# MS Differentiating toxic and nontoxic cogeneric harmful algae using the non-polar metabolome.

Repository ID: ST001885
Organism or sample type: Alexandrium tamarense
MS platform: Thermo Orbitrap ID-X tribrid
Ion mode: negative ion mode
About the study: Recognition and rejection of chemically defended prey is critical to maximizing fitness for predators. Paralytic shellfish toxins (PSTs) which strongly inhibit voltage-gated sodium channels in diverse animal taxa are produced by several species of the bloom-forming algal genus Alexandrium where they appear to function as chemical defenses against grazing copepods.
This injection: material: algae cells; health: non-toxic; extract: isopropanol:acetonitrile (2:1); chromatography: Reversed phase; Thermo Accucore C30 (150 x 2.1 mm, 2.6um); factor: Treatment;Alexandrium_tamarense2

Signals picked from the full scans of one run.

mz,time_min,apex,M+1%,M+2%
415.249,1.44,1.9e5,-,-
323.169,1.44,1.8e5,-,-
645.343,1.44,1.8e5,-,-
197.808,1.45,7.9e5,-,-
277.145,1.45,6.9e5,-,-
195.811,1.45,6.9e5,-,-
172.830,1.45,4.6e5,-,-
229.181,1.47,4.2e5,-,-
170.833,1.48,7.6e5,-,-
745.436,1.48,2.8e5,44,-
547.269,1.48,2.3e5,-,-
612.953,1.49,4.7e5,-,-
174.829,1.49,2.1e5,-,-
671.349,1.49,1.8e5,-,-
745.365,1.50,6.7e5,42,-
823.467,1.50,2.4e5,-,-
533.209,1.50,1.8e5,-,-
309.174,1.51,8.3e5,-,-
580.349,1.51,6.3e5,33,-
695.456,1.51,4.3e5,-,-
723.487,1.51,2.2e5,-,-
709.472,1.51,1.9e5,-,-
753.498,1.51,1.9e5,-,-
751.483,1.52,1.8e5,-,-
419.221,1.54,8.5e5,17,27
559.303,1.54,2.3e5,-,-
407.208,1.54,2.3e5,-,-
721.472,1.54,1.8e5,-,-
312.168,1.54,1.7e5,-,-
446.313,1.55,2.7e5,-,-
512.332,1.55,2.6e5,-,-
696.459,1.55,2.0e5,-,-
351.254,1.56,2.7e5,-,-
772.504,1.56,2.3e5,55,-
483.206,1.56,1.9e5,-,-
556.349,1.56,1.7e5,-,-
403.226,1.57,4.3e5,-,-
569.278,1.57,1.9e5,-,-
627.284,1.58,7.0e5,35,-
540.749,1.58,1.1e6,15,-
